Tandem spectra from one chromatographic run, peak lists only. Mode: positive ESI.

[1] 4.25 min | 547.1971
105.039 : 21, 151.078 : 22, 153.103 : 24, 163.072 : 23, 195.071 : 28, 217.011 : 21, 233.077 : 124, 234.089 : 28, 260.059 : 25, 261.111 : 73, 303.103 : 24, 305.118 : 28, 337.054 : 89, 337.106 : 999, 338.048 : 34, 338.106 : 196, 339.123 : 45, 433.199 : 21, 491.243 : 28, 547.192 : 20

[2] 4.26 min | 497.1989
95.044 : 73, 175.112 : 97, 205.053 : 74, 227.159 : 61, 257.111 : 86, 259.086 : 159, 260.098 : 128, 261.105 : 420, 262.107 : 59, 265.103 : 60, 293.136 : 58, 334.193 : 58, 337.091 : 63, 357.208 : 61, 377.154 : 58, 437.186 : 168, 477.250 : 56, 477.280 : 57, 495.202 : 69, 495.245 : 85, 495.389 : 60, 497.205 : 999

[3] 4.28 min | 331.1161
97.097 : 84, 105.033 : 209, 123.080 : 83, 142.079 : 60, 143.073 : 75, 149.006 : 65, 149.059 : 889, 150.068 : 66, 157.036 : 82, 189.111 : 103, 211.132 : 67, 215.177 : 60, 235.166 : 81, 275.198 : 120, 293.210 : 104, 294.224 : 66, 296.253 : 58, 313.139 : 75, 314.263 : 78, 315.123 : 89, 329.143 : 64, 331.114 : 999

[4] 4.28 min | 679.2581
83.053 : 22, 93.074 : 24, 224.148 : 21, 249.072 : 20, 337.104 : 562, 337.173 : 24, 338.107 : 115, 351.197 : 26, 363.189 : 30, 365.137 : 999, 366.138 : 245, 367.137 : 34, 367.158 : 35, 367.212 : 38, 408.222 : 21, 471.172 : 26, 506.288 : 22, 677.198 : 21, 677.356 : 35, 677.392 : 27

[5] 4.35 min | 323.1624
107.052 : 93, 125.089 : 89, 161.092 : 50, 165.074 : 36, 165.094 : 47, 189.155 : 47, 219.094 : 48, 231.042 : 37, 233.145 : 52, 251.078 : 45, 266.157 : 55, 277.140 : 64, 279.194 : 36, 283.253 : 60, 283.279 : 74, 289.181 : 38, 305.171 : 42, 305.228 : 45, 321.129 : 116, 321.168 : 67, 321.207 : 77, 323.165 : 999

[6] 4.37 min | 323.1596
139.072 : 87, 163.092 : 128, 170.114 : 139, 171.069 : 94, 179.140 : 132, 190.091 : 130, 193.131 : 123, 219.177 : 116, 240.195 : 128, 241.092 : 139, 250.104 : 105, 260.111 : 107, 261.118 : 87, 263.162 : 112, 265.247 : 166, 279.094 : 116, 280.169 : 78, 305.208 : 125, 308.012 : 116, 321.123 : 134, 321.168 : 327, 323.163 : 999

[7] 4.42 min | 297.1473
93.069 : 123, 95.077 : 117, 105.040 : 170, 106.959 : 119, 107.047 : 999, 108.051 : 130, 132.072 : 249, 147.092 : 134, 159.082 : 134, 167.137 : 107, 176.127 : 116, 191.115 : 103, 199.049 : 130, 241.211 : 116, 257.227 : 247, 258.248 : 108, 261.118 : 132, 267.055 : 108, 277.221 : 224, 279.232 : 146, 280.235 : 128, 295.233 : 143

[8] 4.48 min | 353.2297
97.089 : 29, 129.102 : 43, 151.123 : 43, 153.091 : 39, 163.076 : 29, 167.064 : 33, 175.102 : 42, 195.104 : 29, 207.099 : 30, 211.062 : 37, 219.020 : 28, 221.118 : 38, 239.136 : 32, 241.061 : 30, 259.176 : 41, 273.162 : 30, 291.170 : 29, 309.201 : 29, 335.182 : 41, 351.100 : 80, 351.214 : 709, 353.228 : 999

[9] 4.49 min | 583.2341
119.066 : 51, 125.080 : 52, 141.038 : 64, 201.126 : 128, 259.085 : 50, 267.156 : 85, 268.123 : 54, 279.172 : 56, 283.112 : 51, 293.185 : 57, 337.112 : 50, 343.158 : 54, 344.148 : 64, 403.179 : 100, 463.197 : 235, 464.203 : 51, 523.221 : 176, 547.338 : 52, 580.356 : 88, 581.273 : 109, 581.369 : 64, 583.230 : 999

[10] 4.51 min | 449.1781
95.094 : 40, 125.096 : 36, 171.073 : 34, 181.017 : 36, 227.125 : 60, 241.143 : 93, 245.135 : 92, 253.107 : 38, 259.088 : 42, 259.125 : 34, 259.161 : 66, 261.148 : 50, 277.157 : 46, 281.096 : 40, 281.144 : 49, 318.195 : 37, 333.099 : 73, 411.224 : 38, 429.251 : 84, 447.205 : 59, 447.243 : 85, 449.182 : 999

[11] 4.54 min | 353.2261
130.124 : 88, 132.054 : 110, 147.120 : 117, 165.100 : 115, 171.108 : 101, 183.108 : 118, 211.085 : 94, 212.030 : 83, 213.110 : 91, 253.078 : 159, 259.119 : 91, 259.202 : 110, 267.104 : 128, 281.232 : 104, 295.129 : 128, 298.056 : 83, 318.228 : 82, 335.221 : 130, 345.216 : 88, 351.105 : 96, 351.211 : 699, 353.228 : 999

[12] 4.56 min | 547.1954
163.082 : 35, 163.154 : 35, 175.080 : 27, 205.053 : 26, 218.077 : 34, 219.054 : 35, 233.082 : 225, 234.082 : 38, 276.081 : 28, 309.163 : 46, 337.044 : 65, 337.104 : 999, 337.953 : 37, 338.110 : 224, 349.152 : 35, 378.219 : 32, 393.159 : 29, 499.206 : 29, 519.272 : 27, 529.199 : 31, 545.310 : 57, 545.362 : 31

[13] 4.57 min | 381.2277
105.027 : 108, 119.084 : 123, 139.081 : 100, 163.093 : 92, 165.089 : 131, 169.079 : 78, 179.106 : 81, 191.088 : 83, 196.173 : 175, 201.090 : 78, 226.143 : 167, 233.192 : 97, 244.097 : 80, 269.154 : 92, 279.185 : 126, 311.164 : 108, 335.216 : 175, 351.175 : 158, 364.233 : 101, 379.195 : 219, 379.251 : 176, 381.226 : 999

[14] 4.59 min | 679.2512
167.107 : 22, 219.129 : 23, 337.102 : 482, 337.206 : 30, 338.105 : 101, 339.107 : 22, 347.189 : 23, 349.201 : 23, 353.102 : 210, 353.219 : 74, 365.064 : 66, 365.132 : 999, 365.201 : 41, 366.139 : 250, 367.145 : 45, 367.188 : 21, 368.148 : 23, 368.181 : 26, 676.368 : 33, 677.294 : 29, 677.394 : 34

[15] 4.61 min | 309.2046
83.044 : 287, 86.064 : 252, 119.086 : 283, 123.072 : 243, 141.090 : 261, 165.094 : 287, 171.076 : 225, 171.114 : 332, 173.127 : 239, 175.099 : 243, 189.174 : 309, 191.182 : 212, 193.128 : 296, 197.134 : 221, 231.070 : 261, 235.178 : 305, 260.118 : 230, 275.191 : 999, 291.178 : 773, 293.202 : 959, 307.156 : 305, 307.192 : 778

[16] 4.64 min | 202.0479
141.127 : 109, 175.042 : 96, 183.121 : 116, 202.051 : 999

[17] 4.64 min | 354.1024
149.062 : 651, 167.107 : 999, 189.089 : 477, 191.133 : 530, 221.076 : 424, 221.163 : 386, 231.132 : 417, 233.060 : 409, 243.207 : 696, 255.178 : 432, 256.159 : 409, 257.030 : 492, 261.213 : 484, 262.134 : 439, 263.076 : 522, 271.204 : 651, 299.193 : 621, 301.116 : 417, 336.189 : 386, 336.231 : 636, 352.188 : 432, 352.222 : 522

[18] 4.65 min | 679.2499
190.109 : 20, 249.111 : 23, 295.095 : 22, 337.104 : 611, 338.107 : 135, 349.193 : 34, 351.148 : 22, 353.091 : 28, 364.911 : 24, 365.135 : 999, 366.131 : 213, 367.156 : 50, 367.253 : 24, 369.155 : 34

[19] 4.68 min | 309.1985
88.113 : 226, 97.027 : 189, 105.067 : 192, 107.083 : 196, 151.082 : 181, 165.085 : 249, 166.076 : 370, 167.096 : 211, 175.097 : 189, 175.129 : 309, 177.096 : 486, 179.101 : 189, 196.138 : 230, 206.132 : 271, 245.207 : 189, 283.169 : 185, 290.184 : 207, 291.184 : 422, 292.179 : 192, 292.200 : 219, 307.171 : 445, 309.201 : 999

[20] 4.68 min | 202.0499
87.015 : 95, 87.033 : 151, 95.082 : 169, 155.108 : 142, 163.014 : 36, 202.049 : 999

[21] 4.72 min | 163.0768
104.951 : 52, 105.034 : 66, 163.073 : 999

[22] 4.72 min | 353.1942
107.088 : 51, 125.079 : 80, 163.078 : 56, 183.071 : 58, 219.099 : 47, 237.109 : 48, 238.103 : 44, 248.093 : 44, 253.077 : 71, 262.199 : 49, 275.154 : 54, 279.239 : 67, 306.951 : 47, 307.211 : 59, 316.217 : 51, 332.171 : 66, 333.210 : 80, 336.239 : 61, 337.199 : 47, 351.173 : 325, 351.214 : 325, 353.195 : 999

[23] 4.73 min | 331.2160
95.086 : 62, 97.103 : 94, 125.097 : 112, 142.135 : 70, 143.107 : 75, 149.033 : 60, 149.059 : 999, 149.130 : 60, 150.053 : 75, 165.058 : 382, 171.104 : 230, 173.061 : 72, 189.111 : 492, 193.082 : 89, 199.103 : 79, 234.173 : 68, 293.206 : 224, 295.179 : 59, 295.226 : 62, 313.216 : 106, 315.113 : 84, 329.211 : 60

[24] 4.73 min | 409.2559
113.062 : 74, 121.099 : 69, 167.113 : 69, 173.140 : 93, 177.079 : 65, 181.083 : 109, 195.117 : 65, 221.160 : 99, 223.130 : 73, 227.141 : 94, 263.211 : 79, 303.190 : 61, 323.177 : 63, 339.217 : 105, 367.186 : 80, 377.240 : 64, 387.030 : 63, 387.086 : 63, 393.269 : 159, 407.202 : 195, 407.241 : 229, 409.253 : 999

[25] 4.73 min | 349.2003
94.068 : 262, 97.104 : 289, 104.986 : 302, 105.033 : 671, 135.120 : 226, 149.041 : 258, 149.060 : 999, 161.096 : 480, 165.055 : 240, 179.072 : 271, 181.050 : 378, 200.044 : 222, 201.167 : 258, 269.093 : 240, 277.191 : 289, 293.183 : 249, 313.163 : 240, 329.283 : 240, 331.130 : 235, 332.212 : 320, 333.204 : 249, 347.178 : 964

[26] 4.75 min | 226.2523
77.028 : 75, 107.095 : 85, 108.046 : 81, 123.083 : 98, 127.113 : 82, 133.099 : 99, 149.070 : 76, 160.138 : 31, 161.108 : 59, 182.164 : 48, 191.144 : 54, 195.109 : 56, 202.986 : 84, 207.142 : 106, 209.148 : 76, 211.064 : 79, 218.900 : 54, 226.254 : 999

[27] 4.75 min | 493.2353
137.095 : 211, 189.094 : 240, 209.159 : 272, 223.024 : 215, 227.224 : 284, 233.079 : 414, 243.095 : 211, 269.144 : 447, 293.140 : 268, 293.199 : 260, 337.113 : 280, 364.219 : 268, 465.263 : 207, 473.249 : 207, 474.234 : 361, 475.139 : 199, 490.319 : 361, 491.183 : 231, 491.230 : 240, 491.254 : 475, 491.294 : 999, 491.340 : 321

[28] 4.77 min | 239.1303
105.035 : 431, 109.040 : 121, 109.068 : 145, 109.103 : 138, 117.087 : 151, 152.116 : 184, 163.045 : 212, 163.077 : 999, 164.077 : 201, 181.042 : 34, 203.139 : 140, 217.031 : 107, 222.156 : 170, 237.181 : 94

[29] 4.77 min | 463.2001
123.122 : 37, 163.147 : 34, 173.072 : 35, 191.109 : 35, 233.091 : 68, 248.145 : 31, 251.163 : 41, 261.110 : 80, 276.139 : 33, 277.180 : 36, 279.115 : 34, 293.184 : 40, 305.182 : 32, 347.116 : 96, 347.156 : 40, 349.089 : 33, 395.689 : 33, 415.144 : 36, 443.236 : 32, 461.244 : 120, 461.284 : 108, 463.197 : 999

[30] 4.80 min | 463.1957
125.098 : 37, 133.082 : 40, 162.078 : 33, 177.122 : 32, 181.126 : 34, 192.990 : 33, 243.090 : 39, 245.103 : 40, 251.123 : 35, 255.157 : 56, 282.075 : 39, 289.119 : 33, 305.214 : 46, 339.079 : 36, 347.113 : 89, 407.265 : 32, 432.279 : 40, 443.259 : 56, 461.204 : 56, 461.298 : 85, 461.329 : 56, 463.193 : 999

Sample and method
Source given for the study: environmental samples
Instrument: maXis
Setting: temperate forest facility
Material: soil swab near human cadaver
Method: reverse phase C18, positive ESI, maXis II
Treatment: cadaver decomposition
Title: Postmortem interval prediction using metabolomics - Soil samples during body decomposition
